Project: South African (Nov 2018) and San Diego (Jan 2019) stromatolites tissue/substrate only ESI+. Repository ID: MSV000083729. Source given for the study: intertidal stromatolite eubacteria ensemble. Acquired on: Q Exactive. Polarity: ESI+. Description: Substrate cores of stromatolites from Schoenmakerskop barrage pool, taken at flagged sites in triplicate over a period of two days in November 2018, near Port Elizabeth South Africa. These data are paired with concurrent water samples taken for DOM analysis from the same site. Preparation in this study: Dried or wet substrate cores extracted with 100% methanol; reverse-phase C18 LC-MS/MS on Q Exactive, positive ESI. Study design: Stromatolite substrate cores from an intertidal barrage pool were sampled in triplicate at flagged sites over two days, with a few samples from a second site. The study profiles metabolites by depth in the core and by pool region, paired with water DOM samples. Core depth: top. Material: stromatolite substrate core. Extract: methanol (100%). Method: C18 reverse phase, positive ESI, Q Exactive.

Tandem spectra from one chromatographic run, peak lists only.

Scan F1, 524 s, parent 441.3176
191.104 <4>
193.120 <100>
209.151 <11>
237.146 <4>
325.235 <6>
441.319 <13>

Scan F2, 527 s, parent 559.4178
177.088 <100>
193.120 <77>
209.151 <6>
281.172 <10>
309.203 <29>
337.234 <9>
413.287 <9>
441.318 <19>

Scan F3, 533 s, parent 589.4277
177.088 <100>
193.120 <56>
237.146 <12>
265.177 <19>
281.172 <19>
309.203 <25>
337.234 <13>
369.261 <6>
381.261 <5>
441.319 <12>

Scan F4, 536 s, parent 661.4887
177.088 <100>
193.120 <84>
209.152 <5>
223.130 <22>
237.146 <5>
265.177 <6>
267.157 <7>
295.188 <18>
309.203 <13>
427.301 <8>

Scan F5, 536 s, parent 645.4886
163.073 <15>
177.088 <35>
179.104 <62>
193.119 <14>
195.136 <15>
221.114 <4>
251.161 <100>
267.193 <65>
411.309 <7>

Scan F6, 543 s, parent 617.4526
177.088 <100>
193.119 <70>
207.098 <5>
223.130 <11>
295.188 <20>
309.204 <9>
311.217 <4>
427.305 <11>

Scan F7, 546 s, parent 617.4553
177.088 <100>
193.120 <79>
223.130 <13>
237.146 <5>
295.188 <20>
309.203 <13>
337.234 <5>
427.304 <17>

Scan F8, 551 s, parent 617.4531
177.088 <100>
193.120 <83>
209.151 <8>
223.130 <12>
267.157 <5>
295.188 <15>
309.204 <10>
311.219 <4>
337.234 <9>
427.303 <15>

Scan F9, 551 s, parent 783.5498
165.089 <17>
177.088 <33>
193.120 <10>
281.172 <5>
309.202 <15>
337.234 <7>
347.219 <33>
459.320 <25>
655.490 <6>
783.549 <100>

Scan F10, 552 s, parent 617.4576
177.088 <100>
193.120 <99>
207.099 <7>
223.130 <9>
267.156 <9>
295.189 <13>
309.203 <11>
337.235 <14>
367.245 <6>
455.333 <6>

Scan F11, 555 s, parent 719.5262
177.088 <73>
193.120 <100>
209.151 <11>
237.146 <12>
281.173 <6>
297.204 <4>
309.203 <15>
325.234 <7>

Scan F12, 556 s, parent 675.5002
177.088 <100>
193.120 <95>
209.151 <9>
237.146 <11>
265.177 <4>
281.172 <9>
297.203 <5>
309.203 <17>
325.235 <7>

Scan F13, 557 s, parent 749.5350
177.088 <79>
193.120 <100>
209.152 <7>
237.146 <20>
265.178 <11>
281.172 <9>
297.203 <6>
309.203 <21>
325.235 <7>
369.265 <6>

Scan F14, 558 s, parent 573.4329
177.088 <100>
193.119 <78>
223.131 <8>
267.157 <5>
295.187 <16>
309.203 <11>
337.235 <14>
427.302 <20>
455.333 <7>

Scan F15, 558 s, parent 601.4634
163.073 <41>
177.089 <46>
179.104 <77>
193.120 <100>
195.135 <5>
265.177 <7>
309.205 <4>
323.220 <15>
337.235 <7>
339.252 <14>

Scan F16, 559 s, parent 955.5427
504.072 <4>
508.180 <7>
513.177 <56>
523.158 <48>
555.186 <100>
572.191 <39>
573.196 <6>
595.183 <8>
627.208 <84>
645.217 <39>

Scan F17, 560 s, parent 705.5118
177.088 <100>
193.120 <96>
209.151 <9>
237.146 <22>
265.177 <12>
281.173 <7>
309.203 <20>
325.234 <5>

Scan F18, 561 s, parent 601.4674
163.073 <22>
177.088 <64>
179.104 <45>
193.120 <100>
209.151 <7>
237.147 <4>
265.177 <5>
309.202 <6>
323.219 <8>
339.249 <10>

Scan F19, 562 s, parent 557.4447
163.073 <27>
177.088 <100>
179.104 <66>
193.120 <82>
195.135 <13>
251.162 <78>
267.193 <37>
309.204 <12>
323.218 <10>
411.308 <63>

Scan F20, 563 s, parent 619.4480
115.086 <4>
126.031 <3>
163.073 <4>
177.088 <34>
179.104 <6>
193.120 <23>
281.172 <8>
307.188 <11>
309.203 <4>
619.451 <100>

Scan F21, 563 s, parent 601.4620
163.073 <16>
177.088 <65>
179.104 <34>
193.119 <100>
209.151 <7>
237.146 <6>
309.203 <5>
323.220 <6>
339.249 <6>

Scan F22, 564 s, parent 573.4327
177.088 <100>
179.104 <6>
193.120 <88>
223.130 <8>
295.186 <15>
309.204 <12>
337.235 <15>
427.302 <24>
455.333 <9>

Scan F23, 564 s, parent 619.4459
95.085 <7>
163.073 <6>
177.088 <42>
179.105 <6>
193.120 <29>
269.895 <4>
307.189 <18>
309.376 <3>
507.367 <5>
619.450 <100>

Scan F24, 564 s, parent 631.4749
177.088 <100>
179.104 <4>
193.120 <79>
209.151 <7>
237.146 <5>
265.178 <4>
309.203 <28>
325.237 <5>
337.235 <5>
441.317 <10>

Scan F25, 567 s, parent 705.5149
177.088 <100>
193.120 <98>
209.151 <11>
237.146 <20>
265.177 <23>
281.173 <6>
309.203 <25>
325.235 <7>
337.235 <8>
369.261 <6>

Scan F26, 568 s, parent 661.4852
177.088 <100>
193.120 <69>
209.151 <7>
237.146 <19>
265.177 <13>
281.173 <6>
309.203 <26>
337.235 <7>
369.261 <5>
441.319 <6>

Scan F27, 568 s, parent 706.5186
177.088 <100>
178.092 <21>
193.120 <93>
194.123 <34>
209.151 <12>
237.145 <19>
265.178 <14>
266.178 <9>
309.205 <15>
337.235 <12>

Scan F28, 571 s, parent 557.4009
177.088 <100>
179.104 <4>
193.120 <86>
209.151 <8>
237.147 <6>
281.172 <4>
309.203 <23>
325.234 <4>
441.319 <5>

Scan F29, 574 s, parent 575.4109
163.072 <16>
177.088 <100>
193.120 <54>
237.146 <5>
253.143 <4>
281.171 <17>
309.203 <28>
337.232 <9>
385.255 <6>
413.289 <6>

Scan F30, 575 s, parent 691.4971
177.088 <100>
193.120 <73>
209.150 <8>
237.146 <27>
265.177 <31>
281.173 <6>
309.204 <29>
325.235 <9>
337.234 <9>
397.294 <8>

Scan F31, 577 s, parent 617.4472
177.088 <100>
193.119 <62>
237.146 <15>
265.176 <11>
281.172 <5>
309.203 <27>
337.235 <13>
397.293 <5>
441.318 <10>
469.350 <8>

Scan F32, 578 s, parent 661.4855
177.088 <100>
193.120 <92>
209.151 <10>
237.146 <11>
265.177 <22>
281.172 <7>
309.203 <27>
337.235 <17>
397.293 <6>
441.319 <7>

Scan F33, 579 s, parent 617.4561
177.088 <100>
193.120 <62>
209.151 <5>
237.146 <11>
265.177 <17>
309.203 <30>
337.235 <16>
397.293 <7>
441.318 <13>
469.350 <6>

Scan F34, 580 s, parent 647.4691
177.088 <100>
193.120 <76>
237.109 <11>
237.146 <16>
265.177 <28>
309.203 <33>
337.235 <17>
369.264 <7>
397.295 <8>
441.317 <7>

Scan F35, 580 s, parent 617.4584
177.088 <100>
193.120 <66>
209.151 <6>
237.146 <11>
265.177 <14>
309.203 <30>
337.235 <15>
397.292 <6>
441.318 <11>
469.348 <8>

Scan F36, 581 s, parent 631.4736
177.088 <89>
193.120 <100>
209.151 <10>
237.147 <7>
309.205 <26>
337.232 <8>
347.219 <7>
441.319 <6>
469.346 <8>
519.223 <6>

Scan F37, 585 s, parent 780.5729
79.055 <7>
93.070 <8>
95.086 <8>
100.112 <8>
236.149 <8>
252.145 <11>
498.380 <8>
520.363 <11>
762.620 <13>
780.570 <100>

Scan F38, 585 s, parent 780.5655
81.070 <10>
95.086 <7>
100.112 <10>
144.101 <7>
236.149 <8>
252.145 <12>
311.259 <12>
520.364 <6>
762.618 <10>
780.570 <100>

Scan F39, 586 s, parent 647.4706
177.088 <100>
193.120 <73>
237.146 <20>
265.177 <36>
309.203 <35>
337.234 <15>
369.260 <10>
397.293 <12>
441.319 <11>
647.468 <10>

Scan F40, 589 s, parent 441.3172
179.104 <4>
191.104 <6>
193.120 <100>
209.151 <19>
441.318 <12>

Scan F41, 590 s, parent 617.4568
177.088 <100>
193.120 <88>
209.151 <8>
237.146 <9>
265.177 <30>
281.173 <12>
309.204 <23>
337.234 <25>
441.319 <17>
469.351 <10>

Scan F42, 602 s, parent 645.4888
121.101 <4>
177.088 <100>
179.104 <4>
193.120 <97>
209.151 <7>
223.131 <12>
295.187 <19>
311.219 <10>
337.235 <24>
455.335 <29>

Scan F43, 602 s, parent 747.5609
177.088 <66>
193.120 <100>
209.151 <15>
237.146 <8>
265.177 <6>
309.203 <15>
325.235 <9>

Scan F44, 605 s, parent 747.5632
177.088 <62>
193.120 <100>
209.151 <16>
237.146 <7>
265.177 <5>
309.203 <14>
325.234 <10>
337.235 <5>

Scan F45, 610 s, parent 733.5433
177.088 <86>
193.120 <100>
209.151 <12>
237.146 <12>
265.177 <25>
309.203 <19>
325.235 <9>
337.235 <10>

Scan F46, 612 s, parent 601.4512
81.070 <4>
177.088 <65>
193.120 <59>
223.130 <7>
291.192 <13>
295.187 <11>
337.234 <19>
367.245 <4>
455.335 <23>
601.443 <100>

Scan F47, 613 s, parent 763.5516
177.088 <78>
193.119 <100>
209.151 <15>
237.146 <15>
265.177 <48>
281.209 <11>
309.204 <21>
325.235 <7>
337.235 <13>
353.266 <8>

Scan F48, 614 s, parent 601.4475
177.088 <16>
193.119 <17>
209.151 <2>
283.769 <2>
291.192 <11>
295.187 <3>
337.234 <7>
455.333 <7>
464.511 <2>
601.442 <100>

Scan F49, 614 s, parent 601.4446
121.987 <2>
177.088 <13>
193.119 <15>
291.194 <10>
311.258 <2>
337.233 <5>
347.219 <2>
455.331 <6>
475.079 <2>
601.442 <100>

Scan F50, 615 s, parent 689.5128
177.088 <100>
193.119 <88>
209.151 <10>
237.146 <15>
265.177 <26>
309.203 <23>
325.237 <5>
337.235 <20>
397.293 <9>
469.351 <7>

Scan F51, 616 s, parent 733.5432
177.088 <70>
193.120 <100>
209.151 <14>
237.145 <8>
265.177 <33>
309.203 <18>
325.234 <7>
337.235 <20>
353.265 <6>
397.291 <9>

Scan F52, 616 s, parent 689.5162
177.088 <100>
193.120 <87>
209.151 <9>
237.146 <10>
265.177 <26>
309.203 <19>
325.235 <5>
337.235 <19>
397.292 <8>
469.350 <7>

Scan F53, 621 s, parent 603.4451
163.073 <11>
177.088 <100>
179.104 <8>
193.120 <64>
281.174 <7>
293.210 <5>
309.203 <25>
337.232 <20>
413.288 <15>
510.200 <5>

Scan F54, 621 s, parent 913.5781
165.088 <100>
177.088 <79>
181.120 <35>
193.120 <57>
265.178 <11>
297.204 <13>
309.203 <27>
337.235 <17>
659.360 <13>
913.587 <79>

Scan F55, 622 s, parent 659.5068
177.088 <77>
178.092 <29>
193.120 <100>
194.123 <46>
209.151 <11>
310.206 <9>
337.236 <13>
338.238 <16>
339.241 <9>
471.356 <10>

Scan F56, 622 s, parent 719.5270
177.088 <90>
193.120 <100>
209.152 <19>
237.147 <12>
265.177 <61>
281.209 <11>
285.243 <11>
309.203 <24>
337.234 <23>
397.292 <15>

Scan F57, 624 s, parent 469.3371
110.914 <4>
179.104 <5>
189.015 <4>
193.120 <100>
209.151 <18>
329.173 <15>

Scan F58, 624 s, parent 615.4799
177.088 <100>
193.120 <94>
209.151 <8>
309.204 <18>
337.235 <31>
469.350 <27>
497.382 <7>

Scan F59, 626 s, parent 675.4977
177.088 <100>
193.120 <84>
209.151 <11>
237.146 <14>
265.177 <43>
309.203 <25>
337.234 <22>
397.293 <21>
469.350 <12>
675.494 <43>

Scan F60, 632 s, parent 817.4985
418.385 <5>
495.295 <25>
539.264 <13>
749.518 <100>
